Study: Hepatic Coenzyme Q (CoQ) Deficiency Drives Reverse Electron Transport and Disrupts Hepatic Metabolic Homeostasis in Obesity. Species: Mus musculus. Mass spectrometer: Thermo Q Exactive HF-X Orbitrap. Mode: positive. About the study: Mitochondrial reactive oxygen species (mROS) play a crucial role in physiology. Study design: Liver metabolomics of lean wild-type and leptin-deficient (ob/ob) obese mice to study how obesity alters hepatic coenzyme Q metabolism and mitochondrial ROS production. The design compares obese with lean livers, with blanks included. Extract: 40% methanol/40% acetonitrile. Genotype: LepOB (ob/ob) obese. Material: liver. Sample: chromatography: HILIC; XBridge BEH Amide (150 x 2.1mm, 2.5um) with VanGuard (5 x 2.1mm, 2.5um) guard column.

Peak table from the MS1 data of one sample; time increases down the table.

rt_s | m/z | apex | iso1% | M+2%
75 | 222.068 | 1.1e5 | - | -
75 | 141.010 | 1.0e5 | - | -
75 | 239.012 | 9.5e4 | - | -
75 | 89.039 | 8.0e4 | - | -
75 | 168.039 | 6.8e4 | - | -
75 | 167.044 | 6.7e4 | - | -
76 | 238.233 | 1.9e5 | - | -
76 | 166.042 | 1.9e5 | - | -
76 | 238.157 | 1.4e5 | - | -
76 | 128.062 | 1.3e5 | - | -
76 | 541.109 | 9.6e4 | - | -
76 | 237.091 | 7.0e4 | - | -
78 | 238.302 | 1.7e5 | - | -
78 | 746.606 | 1.2e5 | - | -
78 | 659.544 | 7.3e4 | - | -
78 | 138.995 | 6.1e4 | - | -
79 | 441.214 | 1.8e5 | - | -
79 | 902.576 | 1.7e5 | 63 | -
79 | 876.560 | 1.7e5 | - | -
79 | 336.068 | 1.6e5 | - | -
79 | 236.084 | 1.2e5 | - | -
79 | 689.559 | 9.2e4 | - | -
79 | 731.607 | 9.0e4 | - | -
79 | 884.566 | 6.4e4 | - | -
79 | 843.642 | 6.1e4 | - | -
80 | 142.035 | 2.0e5 | - | -
80 | 237.899 | 1.4e5 | - | -
80 | 398.762 | 1.3e5 | 42 | -
80 | 282.014 | 1.2e5 | - | -
80 | 316.002 | 1.2e5 | - | -
80 | 140.997 | 9.7e4 | - | -
80 | 126.022 | 8.3e4 | - | -
80 | 237.192 | 7.0e4 | - | -
81 | 432.281 | 2.0e5 | - | -
81 | 420.971 | 2.0e5 | - | -
81 | 184.046 | 1.8e5 | - | -
81 | 214.954 | 1.8e5 | - | -
81 | 274.975 | 1.5e5 | - | -
81 | 345.232 | 1.5e5 | - | -
81 | 185.022 | 1.4e5 | - | -
81 | 125.025 | 1.2e5 | - | -
81 | 213.970 | 1.1e5 | - | -
81 | 166.052 | 1.1e5 | - | -
81 | 139.018 | 9.5e4 | - | -
81 | 365.158 | 9.0e4 | - | -
81 | 248.063 | 8.8e4 | - | -
81 | 102.969 | 8.5e4 | - | -
81 | 865.627 | 8.4e4 | - | -
81 | 299.971 | 8.2e4 | - | -
81 | 172.944 | 8.2e4 | - | -
81 | 140.999 | 8.2e4 | - | -
81 | 241.049 | 7.6e4 | - | -
81 | 506.138 | 7.1e4 | - | -
81 | 130.933 | 6.4e4 | - | -
81 | 477.191 | 6.2e4 | - | -
81 | 322.990 | 6.2e4 | - | -
81 | 297.202 | 6.1e4 | - | -
81 | 437.236 | 5.9e4 | - | -
81 | 978.674 | 5.6e4 | - | -
81 | 182.026 | 5.1e4 | - | -
81 | 980.687 | 4.8e4 | - | -
81 | 858.596 | 4.8e4 | - | -
81 | 412.272 | 4.7e4 | - | -
81 | 883.557 | 4.6e4 | - | -
81 | 371.228 | 4.5e4 | - | -
83 | 238.168 | 1.8e5 | - | -
83 | 816.623 | 1.5e5 | - | -
83 | 342.051 | 1.5e5 | - | -
83 | 412.778 | 1.3e5 | - | -
83 | 611.544 | 1.3e5 | - | -
83 | 221.173 | 1.1e5 | - | -
83 | 154.005 | 9.6e4 | - | -
83 | 840.622 | 8.6e4 | - | -
83 | 204.016 | 6.7e4 | - | -
83 | 436.778 | 6.4e4 | - | -
83 | 247.004 | 6.1e4 | - | -
83 | 220.103 | 4.4e4 | - | -
83 | 140.986 | 3.4e4 | - | -
84 | 399.264 | 1.2e5 | - | -
84 | 842.639 | 9.2e4 | - | -
84 | 887.565 | 7.7e4 | - | -
84 | 325.063 | 6.8e4 | - | -
84 | 153.070 | 6.3e4 | - | -
84 | 164.053 | 5.7e4 | - | -
84 | 184.971 | 5.6e4 | - | -
84 | 139.988 | 4.7e4 | - | -
84 | 362.929 | 3.8e4 | - | -
85 | 539.111 | 1.4e5 | - | -
85 | 627.535 | 1.1e5 | - | -
85 | 345.043 | 1.1e5 | - | -
85 | 116.986 | 8.5e4 | - | -
85 | 892.654 | 7.6e4 | - | -
85 | 496.957 | 7.1e4 | - | -
85 | 165.001 | 4.2e4 | - | -
85 | 219.018 | 2.9e4 | - | -
87 | 177.007 | 1.9e5 | - | -
87 | 296.957 | 1.8e5 | - | -
87 | 506.109 | 1.5e5 | - | -
87 | 243.093 | 1.3e5 | - | -
87 | 868.654 | 1.1e5 | 52 | -
87 | 521.128 | 8.9e4 | - | -
87 | 537.114 | 8.6e4 | - | -
87 | 181.974 | 5.2e4 | - | -
87 | 162.969 | 5.2e4 | - | -
87 | 221.060 | 3.1e4 | - | -
88 | 138.968 | 2.0e5 | - | -
88 | 240.166 | 6.8e4 | - | -
88 | 634.541 | 5.5e4 | - | -
88 | 502.974 | 4.6e4 | - | -
88 | 796.526 | 4.2e4 | - | -
88 | 238.158 | 3.3e4 | - | -
88 | 795.610 | 3.1e4 | - | -
89 | 326.057 | 2.0e5 | 20 | -
89 | 238.034 | 1.6e5 | - | -
89 | 508.107 | 1.1e5 | - | -
89 | 328.035 | 7.8e4 | - | -
89 | 378.960 | 6.7e4 | - | -
89 | 99.979 | 5.7e4 | - | -
89 | 637.560 | 5.5e4 | - | -
89 | 140.033 | 5.0e4 | - | -
89 | 801.621 | 2.7e4 | - | -
90 | 533.326 | 2.0e5 | - | -
90 | 845.657 | 1.1e5 | - | -
90 | 159.970 | 1.0e5 | - | -
90 | 836.544 | 7.8e4 | - | -
90 | 339.289 | 6.0e4 | - | -
90 | 179.995 | 5.7e4 | - | -
90 | 617.512 | 5.3e4 | - | -
90 | 824.616 | 4.5e4 | - | -
90 | 750.544 | 3.8e4 | - | -
90 | 819.573 | 3.8e4 | - | -
90 | 799.605 | 3.6e4 | - | -
90 | 680.481 | 3.5e4 | - | -
90 | 102.034 | 3.2e4 | - | -
90 | 426.988 | 3.0e4 | - | -
90 | 153.028 | 2.9e4 | - | -
92 | 220.971 | 1.8e5 | - | -
92 | 431.978 | 7.0e4 | - | -
92 | 802.537 | 4.6e4 | - | -
93 | 178.960 | 4.0e4 | - | -
94 | 429.980 | 6.6e4 | - | -
94 | 358.074 | 3.8e4 | - | -
94 | 413.279 | 3.8e4 | - | -
95 | 226.091 | 4.5e4 | - | -
95 | 701.631 | 3.3e4 | - | -
95 | 798.542 | 2.8e4 | - | -
97 | 412.992 | 5.2e4 | - | -
97 | 265.887 | 4.6e4 | - | -
97 | 328.233 | 1.9e4 | - | -
98 | 89.060 | 1.9e5 | - | -
98 | 534.329 | 4.4e4 | - | -
98 | 267.885 | 3.4e4 | - | -
98 | 741.654 | 2.9e4 | - | -
98 | 88.022 | 2.8e4 | - | -
98 | 788.521 | 2.7e4 | - | -
98 | 206.089 | 2.4e4 | - | -
98 | 615.496 | 2.0e4 | - | -
99 | 700.628 | 5.1e4 | - | -
99 | 414.990 | 4.0e4 | - | -
99 | 425.279 | 1.9e4 | - | -
99 | 136.022 | 1.8e4 | - | -
101 | 90.526 | 7.1e4 | - | -
101 | 392.288 | 2.6e4 | - | -
101 | 250.942 | 2.6e4 | - | -
101 | 268.893 | 1.7e4 | - | -
102 | 179.035 | 1.5e5 | - | -
102 | 212.897 | 2.7e4 | - | -
102 | 204.058 | 2.7e4 | - | -
102 | 241.153 | 2.4e4 | - | -
102 | 808.078 | 2.3e4 | - | -
102 | 237.164 | 2.3e4 | - | -
102 | 267.968 | 2.3e4 | - | -
102 | 273.167 | 2.1e4 | - | -
102 | 384.977 | 1.9e4 | - | -
102 | 156.979 | 1.7e4 | - | -
103 | 149.060 | 1.5e4 | - | -
105 | 358.368 | 9.7e4 | - | -
105 | 324.846 | 3.4e4 | - | -
105 | 193.131 | 2.1e4 | - | -
105 | 174.128 | 1.6e4 | - | -
106 | 254.071 | 1.1e5 | - | -
106 | 256.070 | 5.5e4 | - | -
106 | 195.057 | 4.7e4 | - | -
106 | 192.102 | 3.0e4 | - | -
106 | 197.054 | 2.4e4 | - | -
106 | 326.844 | 1.8e4 | - | -
106 | 207.159 | 1.8e4 | - | -
106 | 335.125 | 1.8e4 | - | -
106 | 192.888 | 1.4e4 | - | -
108 | 371.316 | 9.3e4 | 29 | -
108 | 240.056 | 4.4e4 | - | -
108 | 202.922 | 4.1e4 | - | -
108 | 234.918 | 3.9e4 | - | -
108 | 276.940 | 3.9e4 | - | -
108 | 420.332 | 2.7e4 | - | -
108 | 175.123 | 2.6e4 | - | -
108 | 158.154 | 2.1e4 | - | -
109 | 99.532 | 4.9e4 | - | -
109 | 122.097 | 2.8e4 | - | -
110 | 828.612 | 1.9e5 | 32 | -
